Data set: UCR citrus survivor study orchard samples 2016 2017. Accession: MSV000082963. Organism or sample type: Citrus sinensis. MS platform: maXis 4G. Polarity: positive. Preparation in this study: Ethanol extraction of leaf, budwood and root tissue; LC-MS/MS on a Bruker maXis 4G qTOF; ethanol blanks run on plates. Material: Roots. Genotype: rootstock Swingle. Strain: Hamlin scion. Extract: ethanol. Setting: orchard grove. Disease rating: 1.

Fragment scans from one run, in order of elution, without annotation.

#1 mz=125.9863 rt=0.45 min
125.9850 251
116.0278 121
102.9712 459
90.9474 147
84.9602 1000

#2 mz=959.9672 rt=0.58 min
959.9630 1000
957.9977 67
957.1340 46
922.0152 324
904.8944 64
874.5300 44
846.0089 39
830.9738 39
815.5091 52
800.8972 37
741.4019 52
718.5585 50
687.4826 46
675.9624 44
631.1410 69
620.0440 48
545.0105 44
543.9495 62
515.9427 50
484.9039 39
463.1487 50
451.9644 54
428.0094 52
359.8464 48
321.9140 69
311.0896 79
235.0219 52
167.9304 69

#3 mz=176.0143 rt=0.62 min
160.0793 1000
158.9747 264
158.0014 813
156.9669 286
156.9493 220
154.1038 330
150.0214 220
147.9782 264
138.9623 209
125.0029 242
114.9716 253
106.9948 253

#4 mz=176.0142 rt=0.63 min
174.0656 284
171.0486 457
161.0350 309
160.0739 1000
160.0143 432
156.9628 568
150.0172 173
146.0994 321
135.1046 371
134.9213 309
131.0852 259
112.0735 346
84.9598 198

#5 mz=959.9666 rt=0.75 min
959.9630 1000
922.0103 742
878.8624 85
866.0499 71
862.8895 133
852.8369 82
810.3679 95
802.7740 71
798.5600 75
797.7693 75
789.9757 68
784.3119 82
778.7037 71
768.7193 88
736.8041 82
698.6764 75
684.3174 109
677.9612 153
657.9675 99
642.6754 68
546.8348 95
509.4942 85
496.0167 82
483.9525 75
482.9995 65
442.4887 75
441.9905 71
177.9748 65

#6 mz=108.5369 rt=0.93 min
99.0141 444
96.0092 667
87.0789 271
87.0045 1000

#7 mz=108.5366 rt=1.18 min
98.5101 1000
97.5146 249
96.0067 94
87.0033 229

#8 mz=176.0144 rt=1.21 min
176.0131 671
172.9685 430
159.9729 177
158.0007 1000
157.0103 430
152.9982 215
150.0160 468
141.0649 519
135.0021 418
130.0853 190
130.0054 329
125.0008 253

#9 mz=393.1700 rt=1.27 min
393.1660 1000
391.0905 173
377.2234 115
348.0290 131
344.9688 138
336.8779 96
308.1670 258
295.0369 127
292.0856 215
285.1085 92
277.0098 100
232.0931 204
230.0354 169
208.0646 96
194.1150 115
190.1286 104
190.0812 123
189.0104 100
171.0656 238
162.0210 92
148.0495 246
146.1153 131
145.0577 115
144.9794 108
144.0984 161
144.0469 92
143.0345 419
85.0258 158

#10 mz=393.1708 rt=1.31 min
393.1684 1000
369.0986 58
368.9388 53
368.1436 62
358.0858 55
352.0308 67
334.0558 60
292.0493 86
291.0315 98
268.0763 104
261.0239 62
246.0811 98
235.1081 64
234.1147 226
232.0972 455
216.1045 58
202.1264 67
189.0747 82
185.1490 55
182.9958 55
179.0079 67
166.0822 58
149.1307 78
149.0280 71
143.0343 73
130.0870 55
91.0530 69
85.0265 102

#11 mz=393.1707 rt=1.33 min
393.1664 413
391.2192 63
384.0552 61
382.4548 63
374.2348 73
356.8843 63
354.8910 68
341.0747 58
320.9304 61
300.1741 84
265.1234 66
257.0332 94
250.9454 63
243.0948 73
234.1136 1000
232.0967 185
221.0054 61
216.9971 78
194.0631 84
190.0859 114
185.0986 63
179.0038 63
177.0547 61
175.0620 149
171.0668 137
150.0306 68
147.0818 81
147.0470 213

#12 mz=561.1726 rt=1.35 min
376.4276 34
337.1054 48
304.1578 54
259.0958 68
233.1039 38
230.1156 38
206.0999 129
205.0976 1000
205.0597 64
203.0366 33
199.0559 34
196.9577 35
189.0751 114
188.1674 34
188.0712 917
188.0452 35
174.9698 37
171.0590 34
158.9749 35
148.0578 35
147.0438 197
146.0606 121
144.0869 38
143.0723 61
118.0664 126
117.0530 37
115.0485 35
75.0469 42

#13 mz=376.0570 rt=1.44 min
267.0010 49
233.0292 149
215.0166 24
169.0235 41
148.0482 119
147.0449 1000
119.0483 70

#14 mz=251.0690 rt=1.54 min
251.0711 1000
246.9991 111
242.1542 126
238.0793 263
234.9273 198
234.0680 99
233.0315 84
230.0522 84
230.0057 92
229.0698 88
228.9562 92
228.0557 156
209.0304 88
207.0388 95
203.0253 153
197.0281 111
195.0150 88
185.0477 84
185.0134 84
181.0226 130
179.0907 168
171.0236 92
161.0421 107
149.0306 80
148.0298 107
147.0450 748
143.0009 183
109.1023 107

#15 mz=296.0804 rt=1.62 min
291.0404 73
291.0158 23
285.0733 31
282.0692 69
279.0173 34
275.0265 32
273.0622 422
273.0271 44
264.0641 71
255.0536 43
255.0215 26
237.0266 110
219.0180 73
206.0537 23
203.0242 39
201.0053 44
179.0237 56
164.0415 50
163.0411 1000
161.0138 44
158.9998 28
149.0129 26
147.0168 22
134.9964 24
130.9996 35
112.9917 30
110.9747 42
105.0302 56

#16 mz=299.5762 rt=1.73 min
297.0719 208
289.8072 66
288.9918 75
288.0714 128
285.0258 113
282.9968 113
280.0682 175
279.0658 796
270.0235 84
259.0532 66
237.0337 144
234.9958 150
224.9816 84
221.2641 93
219.0224 106
211.0321 71
207.0357 82
193.0507 1000
178.0257 179
175.0402 148
173.0063 91
165.0548 69
162.9691 71
161.0279 126
146.9948 100
133.0298 157
97.0174 82
85.0292 133

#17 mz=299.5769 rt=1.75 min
288.0682 134
280.0657 121
279.0648 1000
278.0316 96
277.0752 81
270.0003 189
267.9659 87
253.1003 93
251.0882 81
248.9829 121
242.0595 143
242.0044 112
237.9791 93
237.0917 134
233.9327 81
229.0413 75
194.0494 258
193.0525 276
192.0419 161
191.0137 78
188.9856 90
184.0128 106
181.0404 90
170.9980 99
163.0433 75
162.9646 81
143.1170 96
85.0274 134

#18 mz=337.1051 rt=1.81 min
337.1059 1000
326.1338 65
317.1611 57
317.1086 75
313.8902 60
312.9205 62
310.9273 70
296.9057 96
294.9186 166
278.0482 68
276.9005 120
264.0524 83
255.8109 70
251.0731 120
223.0605 94
197.0371 68
188.0566 60
177.0714 156
176.0731 579
175.0491 57
166.0154 57
159.0223 62
152.0111 70
120.0807 109
119.0715 55
112.0583 57
91.0539 68
81.0695 99

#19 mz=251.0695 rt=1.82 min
251.0717 652
238.9545 129
238.0841 116
234.9535 339
234.0690 150
233.8908 99
232.9314 103
232.0671 124
227.0617 167
222.0792 107
219.0211 137
216.9668 176
213.0114 124
211.0841 107
207.0173 99
206.0865 103
198.9364 103
178.0155 90
177.1305 112
163.1176 94
163.0432 90
160.9765 90
155.0196 146
135.0797 120
134.0448 1000
98.9747 159
91.0556 361
88.0312 107

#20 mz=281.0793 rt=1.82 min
281.0798 1000
279.1846 78
279.0855 104
268.0438 152
262.9131 93
260.0423 93
258.0844 108
239.9410 141
236.9960 67
235.0524 63
233.9253 108
232.9780 74
224.1188 112
219.1526 119
205.0401 126
203.1801 193
199.0432 115
190.0127 97
177.0831 112
177.0096 126
176.9573 89
163.0456 86
161.1268 59
145.0496 201
127.0367 123
99.0429 86
97.0266 74
86.0954 126

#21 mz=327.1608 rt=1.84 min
327.1586 1000
311.3672 50
297.1140 177
291.1457 54
285.1106 56
272.0556 51
271.0939 97
271.0654 57
263.1017 44
259.1006 68
257.0839 47
255.0658 86
252.9350 48
241.0489 74
240.0789 64
239.0694 212
233.0734 45
230.0902 64
227.0762 61
223.0509 51
213.0516 48
207.0712 47
206.0652 50
195.0132 62
145.0495 48
136.0757 44
135.1033 44
83.0436 45

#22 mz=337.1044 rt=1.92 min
337.1078 1000
326.1182 65
320.9199 65
319.1159 61
319.0468 79
314.9280 117
312.9279 112
306.0213 63
301.1561 68
283.1228 61
268.1460 93
265.9178 98
260.0977 65
244.1348 61
230.9005 77
230.0883 77
221.0196 72
196.0325 68
175.9865 68
171.1233 61
165.0579 70
160.1018 100
148.0435 72
147.0422 84
143.0509 61
121.0649 100
120.0803 58
109.0320 63

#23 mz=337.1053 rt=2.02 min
337.1045 1000
334.6916 87
320.1523 90
308.9072 77
308.1596 61
306.0694 73
301.1211 70
297.2573 85
297.1648 68
296.9186 58
294.0605 56
290.0900 61
281.0672 65
266.0750 63
247.1081 53
239.9840 65
235.1089 92
232.0532 58
231.0986 58
195.0563 56
173.9996 61
172.0459 58
170.0601 53
165.0713 53
163.0262 68
161.0574 63
159.0976 109
87.0390 56

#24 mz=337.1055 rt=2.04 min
337.1051 1000
316.8877 63
312.9293 125
311.0436 78
291.0528 70
289.0822 60
287.1093 86
286.9168 73
278.7544 76
276.0243 68
271.0370 70
261.1140 78
259.0404 78
250.0307 60
234.9922 60
229.0886 68
208.1483 89
203.1754 76
185.1225 78
182.0999 68
182.0800 63
177.1089 99
174.9966 60
172.0964 65
158.9823 65
142.0507 91
135.0718 94
119.0515 78

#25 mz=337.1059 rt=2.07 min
337.1061 1000
327.1228 74
317.2282 62
313.9067 59
312.9349 146
309.8598 66
305.0943 130
296.0740 68
294.9225 108
280.9871 74
268.0592 66
266.9063 100
264.0569 104
252.0031 59
246.0491 91
240.9251 68
240.0612 83
220.0632 72
210.0486 134
207.0666 93
200.0687 57
188.0512 70
177.0542 74
164.0349 59
159.0320 72
143.1202 76
120.0817 74
117.0305 70

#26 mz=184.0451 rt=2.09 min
184.0453 228
182.0512 152
177.9747 103
177.9515 103
176.0414 125
172.9749 272
170.0516 156
170.0352 112
169.0456 89
165.0697 62
163.0374 71
160.1856 49
159.9725 1000
158.9928 94
142.9836 121
141.9619 326
133.9790 469
131.9779 107
123.0808 94
113.9660 98
97.9730 228

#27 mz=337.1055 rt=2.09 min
337.1098 1000
335.2215 54
325.9866 65
314.8870 50
313.9288 77
312.9261 117
311.0092 63
305.0722 50
301.9379 81
294.9131 83
290.0643 50
275.2539 54
268.9504 52
259.9559 50
229.0891 50
224.0488 50
220.0729 54
215.0344 69
207.0662 65
199.0699 58
189.9956 50
185.1030 67
180.0199 54
172.0730 54
137.0690 56
126.9976 54
121.0642 67
119.0854 50

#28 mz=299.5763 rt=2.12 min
291.0426 189
288.1072 219
288.0717 326
288.0310 55
282.9870 65
282.1175 81
281.8504 74
278.9926 55
273.0294 83
272.1143 62
271.0622 58
270.0552 53
249.0267 55
241.0342 53
227.0600 106
214.0847 53
203.0247 138
198.0777 62
195.1069 55
193.0503 1000
185.1285 53
185.0162 60
182.9836 74
178.0254 96
175.0388 80
149.0140 58
119.0852 53
98.9753 71

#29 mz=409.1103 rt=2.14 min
409.1085 1000
403.7396 57
390.4459 70
384.0817 100
371.8876 66
365.1492 61
342.1983 59
341.2482 61
337.2177 57
335.0821 79
333.0714 111
283.0558 77
246.1800 63
245.1745 95
241.9429 77
235.0778 61
234.0834 57
233.0850 77
230.0431 54
227.1732 127
185.0965 57
183.0386 72
171.1170 63
171.0488 66
149.1336 88
131.0507 57
107.0866 57
105.0217 61

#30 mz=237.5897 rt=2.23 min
232.0915 37
231.0983 50
230.0965 546
205.0769 23
204.0747 194
203.0712 1000
191.0253 20
187.0435 60
186.1072 203
176.0455 55
175.0395 196
171.0245 27
131.0502 31
129.0311 23
128.0643 28
127.0321 384

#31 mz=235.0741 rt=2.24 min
230.0975 714
230.0656 20
229.9487 23
219.0202 25
204.0750 67
203.0720 1000
197.0544 22
193.8551 20
187.0382 146
186.1079 293
176.0464 54
175.0399 165
171.0471 125
158.9979 25
153.0140 21
147.0777 29
147.0474 51
127.0331 257
119.0731 20
86.0963 20
85.0285 42
75.8860 25

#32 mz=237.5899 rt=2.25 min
232.0925 23
231.0970 42
230.0961 426
205.0762 20
204.0753 94
203.0713 1000
187.1113 26
187.0395 90
186.1057 222
175.0401 187
147.0461 27
127.0324 310

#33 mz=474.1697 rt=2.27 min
474.1701 583
432.1756 43
431.1830 216
430.1802 998
371.1107 29
245.0826 36
229.0848 23
204.0697 26
203.0718 329
187.0993 46
187.0392 50
186.1048 196
185.0983 1000
177.0554 45
175.0427 27
143.0298 21
128.0311 24
127.0328 208
126.0258 100
121.0338 26

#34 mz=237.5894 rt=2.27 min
232.0979 24
231.0975 81
230.0979 541
222.9772 20
214.1020 23
204.0737 131
203.0712 1000
203.0376 48
187.1085 42
187.0394 77
186.1068 278
176.0406 44
175.0406 120
171.0250 22
142.9852 23
129.0241 21
127.0324 307
91.0522 26

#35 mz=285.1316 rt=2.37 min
285.1314 1000
273.0763 40
271.0508 53
262.9508 83
258.0732 38
244.0655 74
243.0829 33
243.0562 80
242.0416 39
240.0665 51
230.0897 43
227.0578 72
226.0467 40
215.0588 44
210.0600 48
207.0786 37
198.0516 78
192.9827 33
187.0678 33
182.9813 35
165.0554 40
159.1178 39
137.0607 38
123.0436 40
119.0849 54
115.0593 41
113.0341 35
100.9891 32

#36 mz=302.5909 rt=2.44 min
301.0623 791
300.0796 286
298.0769 552
280.0695 257
279.0395 781
263.9037 257
263.0779 286
260.0972 324
259.0996 724
238.0240 305
237.0265 886
224.1120 1000
218.9503 276
213.0143 314
208.0590 276
200.0398 267
191.0398 267
177.0053 352
170.0284 305
161.0270 333
158.9962 343
139.0727 352
105.0701 419
105.0363 886
97.0290 448
92.0080 410
87.0410 286
85.0331 286

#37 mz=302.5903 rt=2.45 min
301.0296 361
299.1060 303
298.0743 705
290.0888 754
281.0812 738
280.1836 246
280.0670 639
279.0447 1000
276.1047 353
275.0805 279
261.0359 254
259.0968 615
248.9865 320
237.0313 779
234.9521 287
224.1087 344
220.0202 295
218.9935 320
201.0103 287
195.0835 279
177.0064 426
159.1163 262
158.9835 238
152.9938 254
137.0225 312
105.0334 918
98.9765 279
93.0619 238

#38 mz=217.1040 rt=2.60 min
217.1048 147
193.0572 93
184.0495 26
181.0474 24
170.0415 26
138.0931 22
135.0663 60
134.0604 1000
122.0681 104
121.0655 675
116.0491 31
103.0547 40
91.0560 35
79.0522 21

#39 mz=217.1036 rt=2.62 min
217.1026 147
213.0797 35
200.0082 45
198.9319 34
193.0593 66
189.0914 35
187.0258 32
179.0483 78
164.0386 36
159.1187 32
156.0565 36
153.0052 35
152.0722 28
147.0388 34
146.9212 71
138.0943 32
136.0518 36
135.0660 24
134.0890 53
134.0596 891
127.0366 36
122.0635 35
121.0646 1000
119.0623 38
106.0611 74
105.0453 46

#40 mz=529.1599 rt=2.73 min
529.1593 1000
527.2249 122
526.2319 171
512.2034 88
503.1817 144
493.1413 90
485.1660 502
462.1821 130
461.1644 329
443.1571 209
440.1227 83
383.1453 200
366.1305 97
359.1395 367
341.1321 275
337.1318 97
323.1163 104
318.1319 140
317.1272 354
300.1234 86
299.1174 532
299.0215 88
281.1054 153
260.1026 85
207.0650 88
177.0094 83
173.0109 117
149.0613 92

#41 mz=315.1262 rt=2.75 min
303.1113 107
289.8698 85
286.0364 226
282.1249 96
276.0766 96
272.0511 78
271.0478 130
263.1007 122
255.1091 85
250.0994 78
246.0864 96
245.0746 178
228.8920 89
227.0552 81
225.0799 100
204.0303 148
203.0590 159
200.0725 85
177.0050 93
158.9964 100
150.0665 122
149.0604 1000
135.0813 104
111.0451 119
110.1041 156
107.0502 81
85.0266 78
81.0382 119

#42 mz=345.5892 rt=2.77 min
329.0229 483
316.0489 139
298.0763 130
287.0110 383
285.0612 143
283.2164 161
280.0662 174
262.0305 204
245.0908 161
244.9963 239
243.1706 274
238.9934 143
237.0265 257
235.0472 261
230.1000 139
229.0829 170
226.0372 156
225.1122 135
224.1080 1000
220.0300 178
208.2207 156
203.1263 122
189.0796 130
163.0723 187
158.9935 226
140.9852 130
140.0233 122
105.0314 348

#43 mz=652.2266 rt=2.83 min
649.2543 34
649.1651 30
635.2192 43
634.2615 30
634.2290 44
630.8956 30
615.9026 38
529.3093 33
529.1224 32
432.4891 28
353.9228 28
321.7160 41
244.1246 35
243.1411 51
243.1131 39
242.1157 494
226.1195 33
225.1090 148
224.1078 1000
215.1111 30
189.0503 27
181.1059 36
177.0567 43
177.0360 29
176.0775 31
106.0359 39
105.0328 152
95.0518 43

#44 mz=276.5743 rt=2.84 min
265.0671 231
256.0596 430
252.9649 162
237.1076 79
236.9459 71
234.9516 277
231.0520 130
222.0465 306
221.0338 242
221.0036 73
213.0452 112
209.0754 71
208.0719 94
207.0661 1000
204.0226 70
203.0241 693
189.0099 91
185.0080 77
179.0230 163
175.0392 495
170.9929 74
169.9379 71
161.0151 242
147.0457 318
143.0003 212
124.9913 101
119.0505 201
98.9738 65

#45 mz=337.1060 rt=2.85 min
337.1028 1000
335.1161 59
321.0958 84
295.1309 88
294.9192 97
283.0999 61
279.0582 65
274.1014 101
271.1072 61
270.2926 65
244.0980 63
243.0905 63
241.1613 63
237.0955 57
231.0745 74
222.0811 67
219.0803 57
217.0941 73
216.0844 55
213.1296 55
207.0842 55
200.0884 84
196.9623 55
178.0561 59
177.0559 179
165.0575 94
138.0530 61
89.0251 61

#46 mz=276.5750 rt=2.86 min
265.0636 348
259.0950 197
258.0915 214
258.0593 202
257.9680 185
256.0615 1000
252.9660 270
237.0279 180
234.9535 949
231.0536 230
222.0451 556
221.9258 180
216.9475 259
213.0402 472
213.0105 185
208.0684 315
207.0627 978
207.0257 185
203.0704 938
203.0238 483
193.9667 236
177.0094 371
176.0348 225
175.0391 989
147.0463 253
138.9925 191
124.9872 315
119.0470 388

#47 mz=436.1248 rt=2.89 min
436.1226 367
418.1725 20
417.1551 21
414.0919 20
414.0428 25
391.1503 28
375.0158 24
362.1057 25
355.4395 23
353.1098 24
348.0490 21
278.1654 25
275.0741 148
275.0256 25
274.0718 1000
259.0515 148
231.0554 29
223.1096 21
179.0636 23
176.1159 24
145.0635 27

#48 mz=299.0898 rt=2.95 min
299.0910 1000
297.1385 90
277.1089 121
276.9000 81
267.0370 62
265.1375 93
265.0602 121
255.0583 84
250.9451 93
244.0660 115
239.0355 79
238.0538 79
236.9950 76
235.0594 70
232.1082 62
228.0673 188
221.1861 76
207.0446 79
200.9479 73
180.1029 67
177.0145 65
175.0412 93
147.0458 112
142.9823 90
119.0536 96
112.0783 84
105.0334 79
87.0057 73

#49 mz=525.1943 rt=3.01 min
525.1943 1000
523.2104 43
523.1254 51
522.1289 184
519.9854 38
513.1623 34
510.9856 31
504.1898 43
481.2316 38
464.8253 34
350.1472 31
331.0958 103
298.0747 31
289.0454 36
281.0846 66
280.0930 37
275.0888 55
274.0715 263
269.0787 76
260.0485 38
259.0452 59
233.0863 44
229.0844 32
219.0157 45
216.0716 53
209.0547 33
207.0658 39
159.0784 33

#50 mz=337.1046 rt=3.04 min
337.1039 1000
331.1447 44
331.0741 39
330.9346 44
328.1394 68
317.0138 48
315.9373 59
312.9328 114
308.9153 46
306.9036 57
306.1059 57
305.0943 85
295.9102 50
294.0712 48
283.0203 63
280.9587 46
259.0529 55
240.0073 59
230.9371 70
223.0784 39
215.0159 39
214.1157 44
194.9120 66
176.0833 57
153.0900 46
121.1030 46
97.0284 50
92.0210 50

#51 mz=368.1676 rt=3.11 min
368.1694 955
365.9104 101
359.6608 202
359.2289 91
359.1629 1000
352.1492 126
350.6561 365
350.1590 620
345.0691 101
319.1517 86
318.0892 111
290.0984 93
259.0544 96
259.0168 111
251.0810 106
243.1354 98
209.0516 103
207.0704 126
183.0287 83
158.9956 139
133.1045 113
122.1148 83
121.1036 302
120.0860 83
119.0491 128
109.0985 96
97.0599 88
85.0279 169
